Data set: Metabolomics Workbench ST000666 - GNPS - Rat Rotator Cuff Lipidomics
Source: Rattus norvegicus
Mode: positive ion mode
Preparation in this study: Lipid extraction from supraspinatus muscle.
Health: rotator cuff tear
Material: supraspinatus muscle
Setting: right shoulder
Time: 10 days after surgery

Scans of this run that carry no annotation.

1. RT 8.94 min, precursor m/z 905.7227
**+++ >50%** 846.6982
**++ 15-50%** 606.4812	632.4962	882.7151
**+ <15%** 293.2117	577.5194	578.5237	605.4794	631.4932	813.6859	844.6793	844.7305	847.6943	888.7350

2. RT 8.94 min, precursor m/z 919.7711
**+++ >50%** 905.7362	919.7622
**++ 15-50%** 606.4841	632.4985	846.7000
**+ <15%** 293.2115	577.5201	578.5229	605.4790	631.4945	844.7344	882.7205	888.7375	905.4207

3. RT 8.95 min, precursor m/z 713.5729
**+++ >50%** 647.4608
**++ 15-50%** 441.2943	713.5704
**+ <15%** 235.0525	291.1166	347.1787	385.2322	591.3948

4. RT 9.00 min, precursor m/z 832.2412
**+++ >50%** 832.2425
**++ 15-50%** 355.0701	708.6143
**+ <15%** 221.0840	281.0521	299.0609	407.3162	411.3488	415.0377	429.0908	503.1070	603.5360	625.5178	708.6994

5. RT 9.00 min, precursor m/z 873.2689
**+++ >50%** 832.2427
**++ 15-50%** 184.0737	355.0724	873.2712
**+ <15%** 299.0634	429.0907	503.1082	603.5323	625.5168	708.6145	832.5917

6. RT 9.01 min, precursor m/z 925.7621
**+++ >50%** 883.6953	925.7619
**+ <15%** 59.0638	729.5699	793.6122	832.2451	872.7126	873.2692	873.7164	883.5286	883.5893

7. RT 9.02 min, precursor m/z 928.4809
**+++ >50%** 925.7612	928.4816
**++ 15-50%** 883.6962
**+ <15%** 59.0632	832.2532	872.7097	873.2668	873.7171	901.4712

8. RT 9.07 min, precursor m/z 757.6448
**+++ >50%** 722.7164
**++ 15-50%** 722.6289	757.6519
**+ <15%** 184.0729	421.3333	423.3501	425.3644	449.3650	575.5067	603.5399	617.5507	646.6494	722.5160

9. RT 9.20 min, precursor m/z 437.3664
**+++ >50%** 437.3629
**+ <15%** 55.0562	59.0630	71.0883	99.0814	195.0409	201.0458	217.0162	219.0542	243.0890	261.1011	265.2514	354.9745	393.0341

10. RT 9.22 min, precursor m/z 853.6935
**+++ >50%** 853.6953
**++ 15-50%** 579.5351	684.6156
**+ <15%** 59.0634	383.3155	411.3479	437.3656	551.5018	601.5215	617.1788	795.6187

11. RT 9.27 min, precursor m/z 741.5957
**+++ >50%** 741.6018
**++ 15-50%** 736.6459
**+ <15%** 409.3302	435.3485	437.3631	439.3805	463.3789	549.4878	575.5059	603.5355	631.5647	736.7318

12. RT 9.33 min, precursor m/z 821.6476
**+++ >50%** 817.6224	821.6483
**++ 15-50%** 793.6324	812.6605
**+ <15%** 183.0648	779.6034	817.7083

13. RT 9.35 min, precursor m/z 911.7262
**+++ >50%** 911.7290
**++ 15-50%** 793.6186	905.7842	906.2617
**+ <15%** 183.0654	197.0807	355.0707	359.0292	429.0892	729.5636	779.5986	821.6472	888.7579	893.7236

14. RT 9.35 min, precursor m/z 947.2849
**+++ >50%** 911.7261	947.2902
**+ <15%** 729.5591	793.6163	821.6482	893.7304	905.7849	906.2612	911.2549

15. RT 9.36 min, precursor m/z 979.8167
**+++ >50%** 979.8120
**++ 15-50%** 911.7269	947.2923
**+ <15%** 59.0628	793.6144	821.6452	894.7228	906.2707	946.7614	946.8059	946.8591	947.7393	947.7681	947.8101

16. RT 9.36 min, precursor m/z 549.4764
**+++ >50%** 197.0791
**++ 15-50%** 57.0744	109.1020	149.1359
**+ <15%** 59.0662	71.0880

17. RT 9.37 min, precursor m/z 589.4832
**+++ >50%** 575.5045
**++ 15-50%** 589.4811
**+ <15%** 197.0799	201.0439	395.0727	549.4863	575.4291

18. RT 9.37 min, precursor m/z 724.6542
**+++ >50%** 575.5069	724.6459
**++ 15-50%** 197.0810	423.3503	425.3622	589.4829	591.4439	591.4981	605.5577
**+ <15%** 395.0722	409.3377	549.4850	575.4221	706.7113

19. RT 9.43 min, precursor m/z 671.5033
**+++ >50%** 671.5053
**++ 15-50%** 197.0810	659.5063
**+ <15%** 237.1136	475.4320	639.4822	641.4987	645.4884	653.4965

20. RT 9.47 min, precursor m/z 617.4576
**+++ >50%** 545.5073	599.5102	599.5553	617.4643
**++ 15-50%** 197.0815	521.3622
**+ <15%** 177.1634	237.1121	271.2446	339.2946	399.2566	517.4850	545.4590	599.4410

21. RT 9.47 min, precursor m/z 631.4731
**+++ >50%** 197.0809	599.5540	617.4595	617.5147	631.4747
**++ 15-50%** 545.5072	599.5058	617.1799
**+ <15%** 237.1128	399.2545	521.3572	558.1671	599.4516	617.6182

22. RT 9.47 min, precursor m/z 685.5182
**+++ >50%** 197.0804	617.4643	617.5131	631.4777	685.5215
**++ 15-50%** 545.5150	599.5073	599.5530
**+ <15%** 558.1595	599.4594	617.1771	617.1979	631.5646	631.6238

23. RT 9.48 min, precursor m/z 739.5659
**+++ >50%** 713.5524
**++ 15-50%** 197.0807	439.3797	440.3821	466.3979	578.5228
**+ <15%** 465.3952	550.4955	577.5163	580.5438	631.4788	685.5245	713.6564	739.5670

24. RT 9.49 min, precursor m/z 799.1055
**+++ >50%** 217.0182	411.0479
**++ 15-50%** 197.0806	198.0847	605.0762
**+ <15%** 199.0874	393.0370	587.0565	716.5645	766.6163	780.6307	780.6650	781.0829	799.1060

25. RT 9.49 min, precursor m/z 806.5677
**+++ >50%** 798.6426	806.5688
**++ 15-50%** 184.0736	411.0495
**+ <15%** 59.0642	197.0811	198.0853	217.0196	605.0775	799.1083

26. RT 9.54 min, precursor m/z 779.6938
**+++ >50%** 467.4114	491.4118	575.5048	764.6769
**++ 15-50%** 603.5358
**+ <15%** 463.3806	465.3946	493.4257	519.4425	547.4772	744.6286	762.6399

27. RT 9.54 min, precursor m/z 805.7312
**+++ >50%** 59.0637	575.5074	779.6790
**++ 15-50%** 467.4112	491.4113	744.6292	764.6791	779.5893
**+ <15%** 547.4749	603.5386	622.4896	746.4929	762.6342	779.7708

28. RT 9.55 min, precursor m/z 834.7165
**+++ >50%** 575.5025	805.7039
**++ 15-50%** 577.5194
**+ <15%** 184.0736	561.4512	603.5332	779.6621	805.5580

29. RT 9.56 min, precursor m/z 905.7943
**+++ >50%** 890.7380	905.7868
**++ 15-50%** 617.5130
**+ <15%** 59.0639	545.4581	569.4563	571.4718	575.5059	577.5203	589.4805	591.4995	593.5173	873.7567

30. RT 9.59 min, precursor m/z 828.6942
**+++ >50%** 491.4092	493.4254	601.5199	790.6911
**++ 15-50%** 517.4274	519.4413	531.4410	533.4587	545.4572	547.4731	573.4873	575.5048	599.5050	811.6829
